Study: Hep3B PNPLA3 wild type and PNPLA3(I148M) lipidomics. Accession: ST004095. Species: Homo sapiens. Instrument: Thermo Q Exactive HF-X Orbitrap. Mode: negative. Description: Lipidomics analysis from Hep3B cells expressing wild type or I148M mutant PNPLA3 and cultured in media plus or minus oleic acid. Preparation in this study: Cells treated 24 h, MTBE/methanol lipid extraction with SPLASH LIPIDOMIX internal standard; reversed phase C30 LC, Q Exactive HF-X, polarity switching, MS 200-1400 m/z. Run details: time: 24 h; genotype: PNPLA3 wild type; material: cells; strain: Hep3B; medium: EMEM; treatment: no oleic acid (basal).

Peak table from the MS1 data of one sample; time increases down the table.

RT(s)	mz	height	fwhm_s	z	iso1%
1269	303.9134	6.9e4	12	-	-
1269	265.9504	5.0e4	8	-	-
1269	696.6580	4.1e4	51	-	-
1269	328.9802	4.1e4	13	-	-
1269	371.0446	3.8e4	12	-	-
1269	373.0495	3.8e4	7	-	-
1270	250.1080	1.3e5	6	-	-
1270	934.8793	6.7e4	6	1	48
1271	931.7973	2.6e5	5	1	55
1271	248.8830	7.3e4	4	-	-
1271	248.9267	5.5e4	15	-	-
1271	356.1439	4.6e4	11	-	-
1273	225.0072	5.9e4	8	-	-
1274	404.9289	7.3e4	15	-	-
1274	336.9415	6.8e4	11	-	-
1274	429.1504	6.2e4	10	-	-
1274	285.9086	4.1e4	12	-	-
1274	387.1021	4.0e4	22	-	-
1276	267.0099	1.9e5	17	-	-
1276	362.9409	9.9e4	15	-	-
1276	879.7662	9.9e4	4	1	65
1276	334.9971	2.1e5	15	-	-
1276	332.9218	1.4e5	15	-	-
1276	249.0286	1.3e5	9	-	-
1276	248.9691	7.2e4	5	-	-
1276	265.1477	3.9e4	76	-	-
1277	317.9511	7.3e4	15	-	-
1277	308.9160	6.3e4	10	-	-
1277	462.8794	4.5e4	4	-	-
1277	322.8929	4.0e4	4	-	-
1277	317.9650	3.7e4	5	-	-
1278	446.9056	1.7e5	9	-	-
1278	514.8930	1.1e5	11	-	-
1278	556.8802	5.5e4	11	-	-
1278	368.8896	4.9e4	8	-	-
1278	439.8882	4.1e4	39	-	-
1278	532.9429	4.0e4	5	-	-
1279	468.8963	1.1e5	11	-	-
1279	582.8803	7.5e4	28	-	-
1279	376.9037	4.7e4	10	-	-
1280	510.8811	8.7e4	28	-	-
1280	578.8688	6.7e4	26	-	-
1280	604.8717	6.6e4	14	-	-
1280	624.8680	5.5e4	19	-	-
1280	203.9405	4.4e4	31	-	-
1283	503.9356	4.0e4	24	-	-
1284	737.5808	7.7e4	26	-	-
1284	300.0962	4.1e4	46	-	-
1284	640.9115	3.9e4	23	-	-
1284	736.5852	9.5e4	27	-	-
1284	1095.8517	3.9e4	8	-	-
1284	742.6317	3.8e4	15	-	-
1285	859.5874	1.6e5	11	1	54
1285	763.6044	7.0e4	12	-	-
1285	769.5709	5.3e4	11	-	-
1285	839.6188	5.1e4	15	1	68
1286	814.6012	1.6e5	21	1	34
1286	793.6289	1.0e5	12	1	49
1286	777.6336	4.0e4	13	-	-
1287	735.5817	1.9e5	26	-	-
1287	797.6026	1.8e5	14	1	52
1287	612.5643	8.0e4	24	-	-
1287	572.9244	6.4e4	28	-	-
1287	312.1718	4.3e4	86	-	-
1288	719.5862	8.0e4	19	-	-
1288	843.5924	6.2e4	9	1	58
1289	813.5977	3.1e5	14	-	-
1289	762.6014	9.5e4	26	-	-
1289	715.6132	7.2e4	25	1	51
1289	792.8595	5.4e4	16	-	-
1289	566.9009	4.9e4	17	-	-
1289	738.5827	4.4e4	20	-	-
1290	663.6661	1.0e5	129	-	-
1290	724.8727	6.4e4	24	-	-
1290	723.6858	5.5e4	54	-	-
1291	248.9886	4.7e4	6	-	-
1291	960.8971	4.6e4	4	-	-
1291	657.4743	4.4e4	18	-	-
1291	692.8558	3.9e4	13	-	-
1292	248.9721	3.2e5	17	-	-
1292	218.8776	8.2e4	12	-	-
1292	1007.8967	3.8e4	10	-	-
1293	248.8848	1.2e5	16	-	-
1293	214.4027	8.0e4	20	-	-
1293	280.8984	7.6e4	27	-	-
1293	206.9421	5.6e4	58	-	-
1293	674.9343	5.5e4	28	-	-
1293	646.8564	4.9e4	24	-	-
1293	557.5022	4.0e4	14	-	-
1293	526.8547	4.0e4	26	-	-
1294	536.8838	1.8e5	27	-	-
1294	621.4748	3.9e4	9	-	-
1295	248.9748	1.4e5	9	-	-
1295	296.8931	1.1e5	14	-	-
1295	248.9405	7.2e4	6	-	-
1295	625.5773	3.7e4	25	-	-
1296	385.9387	2.4e5	28	-	-
1296	588.8976	1.9e5	28	-	-
1296	248.8893	1.6e5	6	-	-
1296	444.8910	5.3e4	17	-	-
1296	460.9434	4.5e4	14	-	-
1296	454.9264	3.7e4	7	-	-
1297	273.9803	7.8e4	23	-	-
1297	606.9474	7.2e4	27	-	-
1297	364.8795	5.6e4	26	-	-
1297	469.9128	5.1e4	26	-	-
1297	214.4068	4.9e4	12	-	-
1298	656.8852	1.9e5	25	-	-
1298	300.9750	1.7e5	309	-	-
1298	410.9513	7.6e4	21	-	-
1298	672.8593	5.8e4	26	-	-
1298	392.9561	5.4e4	15	-	-
1298	248.9690	5.2e4	6	-	-
1298	546.9264	4.3e4	21	-	-
1298	324.9684	3.9e4	17	-	-
1298	330.0360	3.7e4	22	-	-
1299	555.4986	3.1e5	30	-	-
1299	513.4516	1.0e5	24	1	35
1299	473.2825	5.2e4	26	-	-
1299	529.4713	3.7e4	31	-	-
1299	374.9065	1.4e5	20	-	-
1299	538.9595	1.3e5	28	-	-
1299	569.5146	7.0e4	23	-	-
1299	401.9253	6.8e4	14	-	-
1299	770.9611	4.0e4	6	-	-
1300	504.9363	3.5e5	23	1	10
1300	499.4354	2.9e5	29	-	-
1300	274.9766	2.4e5	26	-	-
1300	583.5304	2.3e5	56	-	-
1300	248.8843	1.2e5	5	-	-
1300	436.9493	1.1e5	30	-	-
1300	668.6261	5.8e4	5	-	-
1300	597.5460	5.5e4	5	-	-
1300	248.9843	5.4e4	11	-	-
1300	458.8677	4.8e4	17	-	-
1300	352.9879	4.0e4	23	-	-
1301	442.8938	1.3e5	15	-	-
1301	234.9292	9.8e4	30	-	-
1301	695.6551	8.1e4	26	-	-
1301	488.8929	4.1e4	15	-	-
1301	269.2122	3.7e4	112	-	-
1302	453.9258	4.6e4	54	-	-
1304	907.7976	1.3e5	4	-	-
1305	317.9511	7.0e4	15	-	-
1305	371.9010	5.5e4	20	-	-
1305	336.9415	4.6e4	21	-	-
1306	404.9290	5.4e4	13	-	-
1307	973.8444	4.3e4	7	1	57
1308	378.9184	2.6e5	26	-	-
1308	332.9218	1.4e5	27	-	-
1308	677.6816	1.3e5	14	1	56
1308	692.7008	6.6e4	16	-	-
1308	525.4706	5.0e4	41	-	-
1308	739.7185	4.5e4	34	-	-
1308	1123.9345	3.9e4	23	-	-
1308	845.8685	3.9e4	11	-	-
1309	481.4625	3.5e5	224	1	34
1309	579.5721	1.3e5	27	1	42
1309	510.4971	1.2e5	16	1	19
1309	649.6505	1.1e5	14	-	-
1309	719.7286	9.2e4	18	-	-
1309	538.5286	9.1e4	15	-	-
1309	552.5441	6.9e4	15	-	-
1309	608.6071	5.6e4	11	-	-
1309	734.7482	5.4e4	7	-	-
1309	817.8377	4.3e4	72	-	-
1309	527.4494	3.7e4	9	-	-
1310	311.1686	1.9e5	254	-	-
1310	241.9960	1.4e5	10	2	21
1310	470.9720	1.4e5	16	-	-
1310	333.9378	7.2e4	17	-	-
1310	308.9159	6.8e4	12	-	-
1311	453.4312	3.2e5	199	-	-
1311	705.7131	1.3e5	16	1	56
1311	691.6972	1.3e5	15	-	-
1311	468.4501	1.3e5	14	1	22
1311	242.9945	7.8e4	9	-	-
1311	587.4714	6.2e4	17	1	36
1311	804.5758	5.3e4	18	1	58
1311	567.5361	4.5e4	11	-	-
1311	465.4310	4.5e4	11	-	-
1311	1097.9197	4.2e4	10	1	58
1311	595.5675	4.0e4	16	-	-
1311	767.7495	3.8e4	23	1	53
1312	484.9998	1.8e5	16	1	24
1312	733.7443	9.8e4	17	-	-
1312	524.5127	7.5e4	15	-	-
1312	435.8938	5.9e4	34	-	-
1312	392.9560	5.6e4	12	-	-
1312	398.3718	5.3e4	26	-	-
1312	615.5026	4.8e4	14	-	-
1312	240.9284	4.4e4	17	-	-
1312	396.9675	4.2e4	7	-	-
1312	555.4802	4.0e4	7	-	-
1312	469.4260	3.9e4	12	-	-
1313	551.5408	1.6e5	22	-	-
1313	325.1841	1.5e5	632	-	-
1313	483.4418	8.9e4	19	-	-
1313	566.5599	8.0e4	14	-	-
1313	559.4395	7.8e4	16	1	43
